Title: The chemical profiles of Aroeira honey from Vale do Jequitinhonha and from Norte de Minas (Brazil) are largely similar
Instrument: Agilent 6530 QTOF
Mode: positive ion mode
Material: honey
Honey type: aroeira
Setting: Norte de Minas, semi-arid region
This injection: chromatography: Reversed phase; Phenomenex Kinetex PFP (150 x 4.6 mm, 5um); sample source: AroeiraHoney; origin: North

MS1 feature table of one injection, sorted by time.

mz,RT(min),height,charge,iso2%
401.178,10.94,1.5e3,-,-
365.186,10.94,1.1e3,-,-
317.115,10.94,1.1e3,-,-
311.136,10.94,1.1e3,-,-
369.148,10.94,3.5e3,-,-
121.025,10.94,3.3e3,-,-
297.237,10.94,3.2e3,-,-
318.159,10.94,2.8e3,-,-
273.169,10.94,2.8e3,-,-
407.122,10.94,1.9e3,-,-
261.039,10.94,1.2e3,-,-
613.340,10.95,5.3e3,1,-
327.140,10.95,3.2e3,-,-
284.122,10.95,2.3e3,-,-
238.120,10.95,2.0e3,-,-
401.174,10.95,1.7e3,-,-
369.057,10.95,1.3e3,-,-
339.133,10.95,1.2e3,-,-
161.092,10.95,1.2e3,-,-
943.993,10.95,1.2e3,-,-
608.382,10.95,1.1e3,-,-
329.166,10.96,3.1e3,-,-
315.153,10.96,3.0e3,-,-
193.047,10.96,1.9e3,-,-
281.067,10.96,1.8e3,-,-
283.109,10.96,1.6e3,-,-
150.124,10.96,1.5e3,-,-
239.121,10.96,1.2e3,-,-
282.107,10.96,1.1e3,-,-
325.101,10.97,3.9e3,1,-
217.044,10.97,2.4e3,-,-
119.082,10.97,2.1e3,-,-
376.079,10.97,2.1e3,-,-
193.045,10.97,1.6e3,-,-
344.133,10.97,1.6e3,-,-
293.124,10.97,1.4e3,-,-
221.042,10.97,1.3e3,-,-
175.110,10.97,1.3e3,-,-
233.114,10.98,2.0e3,-,-
203.102,10.98,1.8e3,-,-
147.076,10.98,1.5e3,-,-
371.029,10.98,1.3e3,-,-
389.146,10.98,1.3e3,-,-
360.173,10.98,1.2e3,-,-
325.268,10.98,1.2e3,-,-
394.296,10.98,1.1e3,-,-
256.105,10.99,2.7e3,-,-
245.112,10.99,2.4e3,-,-
241.941,10.99,1.9e3,-,-
360.109,10.99,1.7e3,-,-
280.152,10.99,1.7e3,-,-
373.178,10.99,1.6e3,-,-
244.935,10.99,1.6e3,-,-
151.071,10.99,1.1e3,-,-
110.005,10.99,3.8e3,-,-
365.099,10.99,2.8e3,-,-
100.955,10.99,2.1e3,-,-
306.130,10.99,1.4e3,-,-
265.098,10.99,1.3e3,-,-
419.312,10.99,1.1e3,-,-
241.065,11.00,1.8e3,-,-
133.061,11.00,1.6e3,-,-
475.321,11.00,1.3e3,-,-
167.030,11.00,1.3e3,-,-
341.263,11.00,1.1e3,-,-
337.110,11.00,1.1e3,-,-
135.077,11.01,2.2e3,-,-
331.170,11.01,1.1e3,-,-
372.166,11.01,1.1e3,-,-
187.083,11.02,2.1e3,-,-
207.135,11.02,1.4e3,-,-
147.113,11.02,1.2e3,-,-
489.066,11.02,1.1e3,-,-
247.127,11.03,3.8e3,-,-
355.169,11.03,3.2e3,-,-
185.067,11.03,1.7e3,-,-
428.100,11.03,1.3e3,-,-
111.086,11.03,1.1e3,-,-
281.133,11.04,2.2e3,-,-
109.066,11.04,1.6e3,-,-
678.354,11.04,1.4e3,-,-
209.106,11.05,2.9e3,-,-
408.151,11.05,2.3e3,-,-
327.132,11.05,1.7e3,-,-
275.113,11.05,1.2e3,-,-
347.082,11.05,4.3e3,-,-
323.135,11.05,3.7e3,1,-
344.145,11.05,3.0e3,-,-
376.127,11.05,1.7e3,-,-
516.211,11.05,1.4e3,1,-
141.954,11.05,1.2e3,-,-
227.114,11.06,5.1e3,-,-
245.087,11.06,1.7e3,-,-
347.196,11.07,1.6e3,-,-
346.151,11.09,1.4e3,-,-
201.116,11.09,1.3e3,-,-
307.108,11.09,1.2e3,-,-
419.115,11.09,1.2e3,-,-
387.092,11.10,2.6e3,-,-
351.131,11.10,2.1e3,-,-
